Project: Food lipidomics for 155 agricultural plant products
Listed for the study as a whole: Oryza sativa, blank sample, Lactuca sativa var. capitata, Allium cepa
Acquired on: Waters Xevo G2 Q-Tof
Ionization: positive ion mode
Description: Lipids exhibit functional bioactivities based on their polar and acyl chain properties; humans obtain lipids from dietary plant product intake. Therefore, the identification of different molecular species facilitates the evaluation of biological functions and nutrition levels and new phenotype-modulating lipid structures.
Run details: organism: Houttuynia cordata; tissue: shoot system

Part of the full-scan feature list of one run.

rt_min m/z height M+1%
12.42 188.958 1.1e3 -
12.42 167.038 4.0e2 -
12.42 279.159 3.3e2 -
12.42 392.275 3.2e2 -
12.42 199.166 3.2e2 -
12.42 183.154 3.0e2 -
12.43 338.340 2.9e2 -
12.44 279.151 4.0e2 -
12.45 139.123 5.9e2 -
12.45 129.103 5.1e2 -
12.46 392.291 4.7e2 -
12.46 428.379 3.1e2 -
12.47 219.172 3.2e2 -
12.48 111.092 9.4e2 -
12.48 155.117 4.1e2 -
12.48 872.593 6.6e2 -
12.48 125.111 3.0e2 -
12.49 195.135 3.3e2 -
12.49 125.108 8.6e2 -
12.50 151.097 4.6e2 -
12.50 871.565 1.1e3 54
12.50 167.038 3.2e2 -
12.51 207.164 5.0e2 -
12.51 171.152 4.8e2 -
12.51 139.124 4.5e2 -
12.51 199.171 4.3e2 -
12.51 139.043 2.7e2 -
12.52 129.104 4.9e2 -
12.52 391.282 2.1e3 -
12.52 874.569 3.7e2 -
12.52 115.076 3.5e2 -
12.53 183.151 4.7e2 -
12.54 427.377 5.5e2 -
12.54 147.932 1.2e3 -
12.54 338.337 3.2e2 -
12.55 169.135 9.2e2 -
12.55 207.160 4.9e2 -
12.55 167.033 4.2e2 -
12.55 873.577 3.6e2 -
12.55 151.123 4.0e2 -
12.56 219.168 3.5e2 -
12.57 241.203 3.8e2 -
12.57 301.216 5.0e2 -
12.57 427.373 6.0e2 -
12.57 128.107 4.6e2 -
12.57 156.137 3.3e2 -
12.58 118.085 5.3e2 -
12.58 129.102 4.8e2 -
12.59 207.162 3.8e2 -
12.60 111.091 7.6e2 -
12.60 125.108 6.8e2 -
12.60 243.017 4.7e2 -
12.60 690.518 3.0e2 -
12.60 114.091 4.7e2 -
12.62 190.958 1.3e3 -
12.62 147.929 1.2e3 -
12.62 169.132 9.1e2 -
12.63 427.379 3.9e2 -
12.65 171.145 5.7e2 -
12.66 113.069 3.6e2 -
12.66 427.375 2.9e2 -
12.68 209.080 2.8e2 -
12.68 118.088 5.0e2 -
12.68 171.152 4.4e2 -
12.68 219.175 3.0e2 -
12.69 690.488 7.4e2 -
12.69 251.179 2.7e2 -
12.70 125.113 2.8e2 -
12.71 147.931 1.1e3 -
12.72 207.166 4.3e2 -
12.72 151.125 4.0e2 -
12.72 111.094 5.7e2 -
12.72 171.150 4.2e2 -
12.73 170.128 1.2e3 -
12.73 129.106 4.0e2 -
12.73 215.022 3.6e2 -
12.74 171.125 2.8e2 -
12.74 169.134 1.1e3 -
12.74 190.958 1.0e3 -
12.74 183.150 2.8e2 -
12.75 149.022 6.5e2 -
12.75 391.289 5.5e2 -
12.75 198.159 4.0e2 -
12.75 125.111 4.0e2 -
12.75 139.123 3.5e2 -
12.75 690.529 3.4e2 -
12.75 207.163 3.2e2 -
12.76 171.129 3.4e2 -
12.76 118.086 4.2e2 -
12.77 872.576 4.0e2 -
12.78 234.055 4.6e2 -
12.78 149.026 4.1e2 -
12.78 113.069 2.9e2 -
12.80 147.932 1.1e3 -
12.80 183.151 3.5e2 -
12.80 118.088 2.8e2 -
12.80 188.959 9.4e2 -
12.80 111.092 5.9e2 -
12.80 114.091 4.6e2 -
12.80 155.119 3.0e2 -
